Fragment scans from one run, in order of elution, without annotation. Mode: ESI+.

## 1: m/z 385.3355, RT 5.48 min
      m/z      Int.
  97.0361        13
  97.0724        11
 103.0220        11
 109.0734        10
 268.2869       100
 269.2904        16
 292.2879        34
 310.2996        53
 311.2973        19
 385.3354        21

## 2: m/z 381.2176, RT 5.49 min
      m/z      Int.
  95.0571        18
 107.0575        10
 110.0687        12
 123.0932        15
 209.0957        22
 235.1153        23
 268.2871       100
 292.2890        35
 310.2982        60
 311.2940        24

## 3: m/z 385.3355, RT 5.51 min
      m/z      Int.
  96.0515         9
  97.0364         8
  97.0726        10
 149.1096        10
 268.2863       100
 269.2898        13
 292.2887        28
 310.2998        51
 311.2974        22
 385.3354        14

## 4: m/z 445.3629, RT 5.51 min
      m/z      Int.
 107.0588        31
 109.0743        28
 175.0915        58
 191.0886        46
 269.1767        41
 287.1878        85
 409.3389        45
 427.3521       100
 428.3536        40
 445.3614        89

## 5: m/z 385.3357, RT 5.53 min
      m/z      Int.
  95.0565        13
  97.0356        13
 109.0729        10
 149.1090        10
 268.2861       100
 269.2920        16
 292.2884        34
 310.3000        55
 311.2959        21
 385.3352        16

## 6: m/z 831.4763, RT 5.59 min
      m/z      Int.
 184.0539        36
 313.2612         8
 314.2701         3
 493.3845         2
 507.4053         2
 575.2289         7
 659.3597         5
 660.3676         2
 669.4227         2
 831.4737       100

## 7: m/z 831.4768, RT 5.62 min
      m/z      Int.
 184.0539        33
 229.1280         2
 255.1454         4
 313.2613         8
 314.2668         2
 493.3860         4
 575.2292         8
 659.3582         4
 669.4157         2
 831.4757       100

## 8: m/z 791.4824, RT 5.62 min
      m/z      Int.
 155.0844        12
 184.0537        81
 229.1272        17
 299.1384        11
 313.2634        67
 314.2663        19
 373.1775        61
 467.3692       100
 468.3713        27
 611.4159        20

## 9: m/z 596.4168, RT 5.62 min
      m/z      Int.
 159.0994         2
 313.1021         2
 397.3438         2
 534.2123         2
 578.4037         3
 579.4028         2
 593.2392        10
 593.4025         2
 594.2433         7
 596.4166       100

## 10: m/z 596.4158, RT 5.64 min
      m/z      Int.
 311.2131         1
 489.2385         2
 533.2178         5
 534.2245         3
 578.4022         4
 579.4030         2
 593.2381        24
 593.4001         2
 594.2428        11
 596.4160       100

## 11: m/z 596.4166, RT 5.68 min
      m/z      Int.
 533.2123         4
 534.2160         3
 535.2269         8
 536.2323         4
 567.2508         3
 578.4010         3
 593.2386        23
 594.2449        17
 594.4047         3
 596.4172       100

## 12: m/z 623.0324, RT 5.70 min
      m/z      Int.
 393.9649        22
 413.9732        16
 415.9674        14
 455.9824        18
 475.9906        23
 477.9860        41
 540.0044       100
 541.0068        12
 558.0152        31
 623.0320        97

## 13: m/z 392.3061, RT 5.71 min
      m/z      Int.
  93.9970         9
  95.0570         8
 136.0489         9
 150.0655         6
 159.0946         8
 164.0839        12
 178.0988        17
 221.1595         7
 262.1653       100
 263.1671        18

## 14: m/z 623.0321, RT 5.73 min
      m/z      Int.
 393.9640        17
 413.9717        10
 415.9678        12
 455.9832        14
 475.9898        17
 477.9853        30
 540.0040        85
 558.0154        28
 620.4409        11
 623.0319       100

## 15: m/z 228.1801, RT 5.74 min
      m/z      Int.
  67.0198         9
  79.0230        11
  81.0394        60
  83.0536        11
  91.0264         9
  93.0411        14
  95.0565       100
 109.0727        47
 123.0894         9
 133.0766        13

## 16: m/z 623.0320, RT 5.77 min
      m/z      Int.
 381.3443        19
 393.9635        19
 399.3556        19
 427.3516        36
 455.9827        15
 475.9904        17
 477.9851        30
 540.0035        82
 558.0143        27
 623.0318       100

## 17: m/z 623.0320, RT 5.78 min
      m/z      Int.
 381.3441        19
 393.9640        17
 399.3559        17
 427.3526        34
 455.9830        17
 475.9892        20
 477.9854        33
 540.0048        86
 558.0162        27
 623.0316       100

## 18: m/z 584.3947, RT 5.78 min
      m/z      Int.
  95.0568         1
 149.0355         1
 153.0309         1
 164.0125         5
 165.0175         1
 558.0151         2
 566.3797         3
 567.3986         1
 582.3921         1
 584.3947       100

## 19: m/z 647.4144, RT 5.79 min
      m/z      Int.
 163.0166         1
 184.0556         6
 203.0361         2
 585.4112        15
 586.4171         8
 587.4208         1
 629.4024         2
 630.4059         1
 645.4241         3
 647.4134       100

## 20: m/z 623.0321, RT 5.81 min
      m/z      Int.
 381.3450        22
 393.9642        24
 399.3551        20
 427.3519        41
 455.9827        19
 475.9903        24
 477.9866        35
 540.0042        94
 558.0148        30
 623.0328       100

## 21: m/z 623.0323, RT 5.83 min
      m/z      Int.
 331.9449        11
 393.9645        19
 413.9714        14
 415.9662        12
 455.9837        18
 475.9903        19
 477.9860        35
 540.0042        78
 558.0159        27
 623.0328       100

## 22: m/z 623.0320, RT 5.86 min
      m/z      Int.
 393.9643        24
 413.9715        15
 415.9676        15
 455.9833        22
 475.9900        22
 477.9857        36
 540.0040        97
 541.0073        12
 558.0152        32
 623.0311       100

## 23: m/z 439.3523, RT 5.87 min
      m/z      Int.
  95.0563        72
 109.0732        44
 135.0930        43
 137.1075       100
 149.1090        48
 187.1284        38
 189.1442        39
 191.1600        43
 203.1619        53
 215.1621        42

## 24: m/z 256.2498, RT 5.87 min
      m/z      Int.
  74.0282         3
  83.0564         3
  85.0698         2
  88.0453         7
 102.0632        11
 116.0804         3
 144.1134         3
 158.1329         4
 186.1674         2
 256.2500       100

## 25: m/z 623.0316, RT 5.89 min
      m/z      Int.
 331.9460        13
 393.9644        23
 413.9712        14
 415.9663        15
 455.9827        19
 475.9888        21
 477.9856        37
 540.0040        97
 558.0153        31
 623.0312       100

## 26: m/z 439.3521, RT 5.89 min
      m/z      Int.
  95.0562        21
 119.0595        27
 133.0770        27
 135.0929        36
 147.0945        30
 149.1101        31
 189.1447        63
 191.1605        60
 203.1625       100
 205.1766        29

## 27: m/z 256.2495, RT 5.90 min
      m/z      Int.
  83.0552         2
  88.0455        14
  95.0564         2
 100.0500         3
 102.0624         7
 116.0798         2
 130.0988         2
 156.1172         2
 186.1684         2
 256.2493       100

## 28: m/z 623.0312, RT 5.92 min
      m/z      Int.
 331.9440        11
 393.9633        19
 413.9711        14
 415.9660        13
 455.9816        20
 475.9899        19
 477.9843        37
 540.0038        90
 558.0155        31
 623.0325       100

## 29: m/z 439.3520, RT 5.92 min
      m/z      Int.
 121.0746        26
 133.0770        22
 135.0921        28
 147.0948        24
 149.1096        23
 189.1450        48
 191.1605        56
 201.1454        18
 203.1617       100
 205.1780        24

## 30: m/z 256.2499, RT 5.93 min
      m/z      Int.
  88.0463        11
 100.0472         5
 116.0802         9
 256.2497       100

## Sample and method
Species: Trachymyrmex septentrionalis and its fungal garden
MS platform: impact HD
Study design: Extracts of Trachymyrmex septentrionalis fungus gardens were collected on sampling trips in New Jersey (2017) and North Carolina (2019) and profiled by LC-MS/MS. The design is observational, comparing sampling region and garden chamber, with blanks, QC and standards included.
Sample: chamber: top; latitude and longitude as deposited: 34.69 N, 78.62 W; extract: dichloromethane:methanol 2:1; material: fungus garden
Project: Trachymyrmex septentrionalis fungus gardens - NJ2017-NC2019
